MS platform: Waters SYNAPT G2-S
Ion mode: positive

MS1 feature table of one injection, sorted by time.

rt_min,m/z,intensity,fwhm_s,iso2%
7.55,752.918,7.9e3,17,-
7.55,753.075,7.4e3,17,-
7.55,753.025,6.3e3,20,-
7.55,1100.110,6.3e3,15,-
7.55,793.579,5.2e3,15,-
7.55,1099.725,4.9e3,25,-
7.55,1099.802,4.9e3,19,-
7.55,840.262,4.7e3,15,-
7.55,751.971,4.5e3,19,-
7.55,752.757,4.2e3,26,-
7.55,1021.241,3.9e3,17,-
7.55,1191.450,3.7e3,17,-
7.55,840.201,3.6e3,20,-
7.61,893.965,1.8e4,17,-
7.61,893.902,1.6e4,16,-
7.61,841.439,1.6e4,15,-
7.61,841.497,1.5e4,20,-
7.61,794.746,1.4e4,17,-
7.61,953.362,1.4e4,12,-
7.61,841.378,1.4e4,17,-
7.61,893.839,1.4e4,15,-
7.61,841.616,1.4e4,12,-
7.61,841.321,1.4e4,19,-
7.61,953.429,1.4e4,17,-
7.61,794.635,1.3e4,15,-
7.61,794.692,1.3e4,17,-
7.61,841.261,1.3e4,15,-
7.61,1021.532,1.1e4,17,-
7.61,953.696,1.1e4,17,-
7.61,794.581,9.5e3,17,-
7.61,1021.387,9.3e3,12,-
7.61,893.713,8.2e3,15,-
7.61,1021.673,8.0e3,16,-
7.61,793.745,8.0e3,10,-
7.61,841.141,7.7e3,12,-
7.61,840.376,7.5e3,12,-
7.61,1099.878,7.5e3,12,-
7.61,841.673,7.5e3,23,-
7.61,841.208,7.3e3,36,-
7.61,841.733,6.8e3,15,-
7.61,1100.033,6.7e3,12,-
7.61,1021.459,6.7e3,45,-
7.61,793.694,6.6e3,25,-
7.61,752.814,6.6e3,19,-
7.61,953.830,6.1e3,10,-
7.61,715.323,5.6e3,12,-
7.61,794.969,5.5e3,20,-
7.61,1099.956,5.5e3,17,-
7.61,793.633,5.5e3,21,-
7.61,794.468,5.2e3,12,-
7.61,793.800,5.2e3,17,-
7.61,841.790,5.2e3,25,-
7.61,1100.189,5.1e3,19,-
7.61,893.651,5.0e3,15,-
7.61,753.182,5.0e3,17,-
7.61,753.129,4.7e3,12,-
7.61,752.022,4.5e3,21,-
7.61,892.841,4.4e3,15,-
7.61,840.320,4.0e3,15,-
7.61,714.521,3.9e3,12,-
7.61,893.590,3.8e3,17,-
7.61,752.705,3.8e3,16,-
7.61,1021.167,3.8e3,12,-
7.61,953.160,3.6e3,23,-
7.61,715.271,3.6e3,15,-
7.61,892.905,3.4e3,17,-
7.61,795.084,3.3e3,12,-
7.61,893.026,3.2e3,12,-
7.61,838.910,3.0e3,12,-
7.61,892.964,2.8e3,18,-
7.61,952.295,2.5e3,17,-
7.65,841.555,1.0e4,15,-
7.65,1021.320,7.2e3,12,-
7.65,794.524,6.9e3,23,-
7.65,751.866,6.6e3,17,-
7.65,752.129,4.9e3,17,-
7.65,1100.265,4.6e3,15,-
7.65,894.281,4.4e3,17,-
7.65,1191.534,3.9e3,15,-
7.65,1191.701,3.3e3,15,-
7.65,792.802,3.1e3,15,-
7.65,843.028,3.0e3,23,-
7.65,795.914,2.6e3,19,-
7.69,894.089,8.2e3,32,-
7.69,793.860,4.8e3,15,-
7.69,954.565,2.7e3,16,-
7.72,752.076,4.3e3,30,-
7.72,844.731,3.2e3,20,-
7.76,840.437,5.2e3,21,-
8.01,802.962,4.2e3,20,-
8.01,841.480,3.7e3,11,-
8.08,847.902,3.3e3,20,-
8.41,841.355,4.5e3,40,-
8.67,841.611,3.9e3,43,-
8.67,1021.533,3.7e3,13,-
8.75,893.840,5.3e3,86,-
8.78,893.712,4.3e3,38,-
8.78,953.290,3.8e3,28,-
8.78,794.750,3.2e3,24,-
8.88,1021.601,4.8e3,26,-
8.88,841.204,3.8e3,17,-
8.92,841.554,4.5e3,85,-
8.96,953.430,5.3e3,103,-
8.96,793.851,3.5e3,26,-
9.06,1021.525,3.8e3,18,-
9.09,893.775,5.8e3,67,-
9.09,794.691,4.9e3,48,-
9.09,1021.458,3.5e3,96,-
9.13,894.027,8.2e3,33,-
9.13,794.580,4.1e3,63,-
9.17,841.495,5.0e3,44,-
9.17,953.228,3.8e3,20,-
9.17,872.238,3.1e3,20,-
9.21,841.260,5.5e3,54,-
9.21,894.155,4.1e3,64,-
9.21,953.296,4.0e3,27,-
9.25,794.749,5.0e3,37,-
9.25,794.634,4.4e3,88,-
9.25,752.920,3.8e3,17,-
9.25,341.162,3.7e3,17,-
9.25,793.690,2.9e3,21,-
9.30,1099.953,4.3e3,29,-
9.38,303.207,1.5e5,17,4
9.38,226.178,3.6e4,17,-
9.38,325.188,2.2e4,20,-
9.38,149.073,8.2e3,17,-
9.38,953.362,4.8e3,84,-
9.38,843.082,2.6e3,33,-
9.41,794.695,5.4e3,14,-
9.45,893.645,3.8e3,33,-
9.45,1021.536,3.4e3,37,-
9.49,953.626,3.9e3,53,-
9.62,793.756,3.7e3,20,-
9.69,841.204,5.1e3,33,-
9.69,793.634,3.6e3,14,-
9.69,953.562,3.6e3,42,-
9.75,894.091,5.5e3,48,-
9.75,415.258,4.7e3,14,-
10.02,893.721,2.0e3,18,-
10.16,894.155,2.9e3,9,-
10.16,893.834,2.5e3,17,-
10.16,841.255,2.1e3,22,-
10.23,953.360,2.1e3,13,-
10.32,149.022,1.4e3,6,-
10.78,332.328,9.7e3,9,-
10.78,402.354,2.1e3,13,-
10.78,583.317,1.3e3,65,-
11.00,978.442,8.7e2,13,-
11.03,337.101,4.6e3,15,-
11.03,100.956,1.9e3,68,-
11.03,149.058,1.6e3,15,-
11.03,115.963,1.3e3,53,-
11.03,243.882,1.0e3,33,-
11.12,455.250,3.5e4,13,4
11.12,471.224,1.6e4,17,18
11.12,303.207,1.4e4,11,-
11.12,415.258,6.8e3,15,-
11.12,226.178,2.1e3,13,-
11.15,823.305,3.6e3,26,-
11.15,839.279,3.3e3,26,-
11.19,565.309,7.4e2,35,-
11.22,360.359,2.6e3,15,-
11.25,430.384,1.8e3,10,-
11.25,124.963,9.5e2,47,-
11.25,322.178,7.4e2,14,-
11.25,99.968,6.2e2,18,-
11.31,341.301,1.9e3,73,-
11.31,339.285,1.1e3,28,-
11.38,98.983,1.1e3,8,-
11.38,659.494,9.6e2,6,-
11.38,526.305,6.6e2,9,-
11.42,98.961,4.5e3,84,-
11.42,269.096,1.2e3,41,-
11.42,578.517,1.1e3,16,-
11.43,139.987,2.8e3,73,-
11.43,639.488,1.8e3,8,-
11.43,643.521,8.1e2,9,-
11.54,455.276,7.1e2,8,-
11.56,565.338,9.6e2,40,-
11.56,99.517,7.4e2,6,-
11.59,604.559,6.8e2,9,-
11.62,388.410,1.0e3,10,-
11.62,921.411,6.5e2,17,-
11.65,98.989,1.8e3,11,-
11.65,155.053,1.0e3,9,-
11.65,211.118,7.4e2,16,-
11.68,235.179,2.2e3,19,-
11.68,848.550,1.7e3,25,-
11.68,161.103,1.4e3,21,-
11.68,583.349,1.0e3,41,-
11.68,275.122,9.3e2,17,-
11.68,249.195,9.1e2,29,-
11.68,839.323,8.7e2,25,-
11.68,243.894,8.6e2,27,-
11.68,133.070,7.5e2,37,-
11.68,619.492,7.3e2,15,-
11.77,283.091,7.2e2,57,-
11.81,415.280,2.4e3,43,-
11.81,535.243,1.4e3,29,-
11.81,513.309,1.0e3,25,-
11.81,577.226,6.1e2,21,-
11.84,513.261,8.6e3,36,-
11.84,365.152,6.8e3,23,-
11.84,381.126,1.8e3,21,-
11.84,355.239,1.2e3,11,-
11.84,457.310,1.1e3,31,-
11.84,892.580,1.1e3,13,-
11.84,936.608,7.8e2,20,-
11.84,849.550,7.1e2,27,-
11.87,163.083,1.6e3,25,-
11.87,105.038,1.1e3,29,-
11.93,458.493,1.4e3,7,-
11.93,804.524,1.1e3,17,-
11.93,760.495,8.1e2,17,-
11.96,399.267,8.8e3,15,-
11.96,512.307,2.5e3,25,-
11.96,395.223,2.5e3,32,-
11.96,505.205,2.4e3,28,-
11.96,489.230,2.3e3,13,-
11.96,299.175,1.9e3,17,-
11.96,484.274,1.2e3,25,-
11.96,163.046,8.1e2,25,-
11.96,177.100,6.2e2,19,-
12.00,335.140,1.6e4,13,-
12.00,351.114,7.4e3,10,-
12.00,149.030,5.5e3,25,-
12.00,421.250,2.2e3,11,-
12.00,91.058,1.3e3,15,-
12.00,205.095,1.0e3,13,-
12.00,437.223,9.3e2,17,-
12.00,358.216,6.4e2,13,-
12.00,415.086,6.1e2,11,-
12.03,619.542,7.5e2,19,-
12.06,368.441,2.6e3,9,-
12.06,261.138,9.4e2,30,-
12.06,121.034,6.4e2,27,-
12.06,269.221,6.2e2,23,-
12.06,657.507,6.0e2,21,-
12.18,301.154,3.9e3,13,-
12.18,273.196,1.3e3,21,-
12.22,787.584,8.3e2,13,-
12.22,635.470,7.8e2,42,-
12.22,733.544,6.6e2,17,-
12.22,955.700,6.4e2,31,-
12.25,227.209,1.4e3,27,-
12.25,658.501,1.3e3,61,-
12.25,657.495,7.2e2,19,-
12.32,620.186,4.2e3,17,-
12.32,575.126,3.7e3,19,-
12.32,592.153,1.8e3,11,-
12.32,613.084,7.9e2,17,-
12.32,597.106,6.3e2,11,-
12.37,614.474,1.8e3,27,-
12.41,570.445,2.0e3,21,-
12.41,702.528,8.4e2,34,-
12.41,816.744,6.1e2,23,-
12.41,746.553,6.1e2,10,-
12.44,526.416,1.3e3,27,-
12.44,766.564,9.1e2,11,-
12.44,117.075,7.5e2,25,-
12.44,969.687,6.9e2,13,-
12.44,722.536,6.5e2,19,-
12.44,634.479,6.4e2,25,-
12.44,959.728,6.2e2,19,-
12.47,227.210,1.6e3,36,-
12.47,228.242,1.0e3,17,-
12.47,679.493,9.0e2,25,-
12.47,761.630,8.5e2,25,-
12.47,605.563,6.6e2,23,-
12.51,815.734,2.1e3,29,-
12.51,787.614,1.1e3,15,-
12.51,678.506,7.1e2,32,-
12.51,547.426,6.7e2,8,-
12.51,773.616,6.6e2,17,-
12.51,789.585,6.1e2,19,-
12.51,590.451,6.1e2,33,-
12.54,270.291,9.0e2,19,-
12.60,805.597,6.7e2,49,-
12.63,789.622,9.2e2,54,-
12.63,908.593,7.2e2,11,-
12.63,693.568,6.6e2,32,-
12.63,635.511,6.5e2,31,-
12.63,313.226,6.5e2,35,-
12.66,777.567,1.0e3,18,-
12.66,731.526,1.0e3,19,-
12.66,642.549,6.6e2,8,-
12.66,759.609,6.4e2,34,-
12.70,309.217,1.5e3,23,-
12.70,635.469,1.2e3,37,-
12.70,715.563,9.6e2,35,-
12.70,761.598,6.2e2,16,-
12.73,773.578,1.2e3,64,-
12.73,959.723,1.0e3,12,-
12.73,775.570,1.0e3,25,-
12.73,913.705,9.7e2,31,-
12.73,789.608,7.9e2,52,-
12.73,761.569,6.3e2,23,-
12.79,923.727,6.9e2,21,-
12.79,963.732,6.6e2,21,-
12.82,124.970,1.2e3,56,-
12.82,760.605,7.6e2,34,-
12.82,732.535,6.7e2,57,-
12.86,139.994,4.4e3,70,-
12.86,141.990,1.6e3,78,-
12.86,957.729,1.4e3,17,-
12.86,715.553,1.2e3,82,-
12.86,297.252,1.1e3,31,-
12.86,620.500,1.0e3,47,-
12.86,801.617,9.2e2,23,-
12.86,642.540,9.1e2,52,-
12.86,357.255,7.9e2,23,-
12.86,341.281,6.5e2,27,-
12.86,806.595,6.0e2,66,-
12.89,640.614,2.6e3,8,-
12.89,857.618,6.6e2,45,-
12.92,98.966,6.4e3,74,-
12.92,325.226,2.0e3,87,-
12.92,251.057,1.3e3,10,-
12.92,99.974,1.2e3,54,-
12.92,143.965,9.5e2,48,-
12.92,913.686,6.6e2,18,-
12.92,776.591,6.1e2,24,-
12.92,985.751,6.0e2,21,-
12.96,634.567,4.0e3,85,-
12.96,100.961,2.5e3,72,-
12.96,733.546,1.2e3,25,-
12.96,623.528,1.1e3,41,-
12.96,840.677,1.0e3,22,-
12.96,99.517,9.6e2,48,-
12.96,735.563,9.5e2,14,-
12.96,773.557,9.1e2,56,-
12.96,788.592,8.1e2,58,-
12.96,747.556,7.5e2,41,-
12.96,791.606,7.1e2,41,-
12.96,812.648,6.7e2,21,-
13.01,113.969,1.2e3,29,-
13.01,811.660,8.0e2,43,-
13.01,677.497,6.5e2,39,-
13.01,141.000,6.2e2,27,-
13.05,784.609,1.1e3,80,-
13.05,773.626,9.7e2,43,-
13.05,620.548,8.5e2,75,-
13.05,664.536,8.2e2,10,-
13.05,951.678,8.2e2,52,-
13.05,680.501,7.8e2,72,-
13.05,407.354,7.6e2,14,-
13.05,839.324,7.5e2,50,-
13.05,468.399,7.4e2,16,-
13.05,457.291,6.8e2,37,-
13.05,896.709,6.8e2,45,-
13.05,719.563,6.4e2,14,-
13.05,762.571,6.2e2,58,-
13.08,279.105,3.8e3,174,-
13.08,955.697,1.9e3,27,-
13.08,614.510,1.6e3,103,-
13.08,363.326,1.3e3,12,-
13.08,731.533,1.2e3,66,-
13.08,971.713,9.2e2,23,-
13.08,693.576,8.0e2,37,-
13.08,718.576,7.9e2,27,-
13.08,761.590,7.3e2,23,-
13.08,691.543,7.2e2,25,-
13.08,740.636,6.5e2,35,-
13.12,574.515,1.6e3,109,-
13.12,789.595,1.1e3,35,-
13.12,115.969,9.1e2,52,-
13.12,536.189,8.5e2,22,-
13.12,737.575,8.5e2,23,-
13.12,629.578,6.8e2,29,-
13.12,733.562,6.3e2,35,-
13.15,617.539,3.4e4,113,11
13.15,639.523,1.6e4,114,19
13.15,599.529,1.0e4,103,18
13.15,656.501,6.4e3,112,-
13.15,522.619,2.9e3,14,-
13.15,761.623,1.9e3,66,-
13.15,619.495,1.6e3,48,-
13.15,752.621,9.4e2,19,-
13.15,547.494,8.9e2,46,-
13.15,753.623,8.2e2,12,-
13.15,902.751,8.1e2,18,-
13.15,845.620,6.6e2,25,-
13.15,935.694,6.4e2,50,-
13.15,791.576,6.3e2,35,-
13.15,754.641,6.2e2,19,-
13.18,269.111,4.1e4,27,3
13.18,337.288,6.5e3,97,-
13.18,369.367,6.1e3,136,-
13.18,635.571,2.0e3,58,-
13.18,956.712,1.5e3,22,-
13.18,241.078,1.4e3,35,-
13.18,182.198,1.3e3,137,-
13.18,896.501,1.2e3,16,-
13.18,759.597,1.2e3,20,-
13.18,604.629,1.1e3,59,-
13.18,735.549,8.7e2,55,-
13.18,719.589,7.6e2,44,-
13.18,813.606,6.8e2,23,-
13.18,952.682,6.3e2,43,-
13.18,745.625,6.1e2,31,-
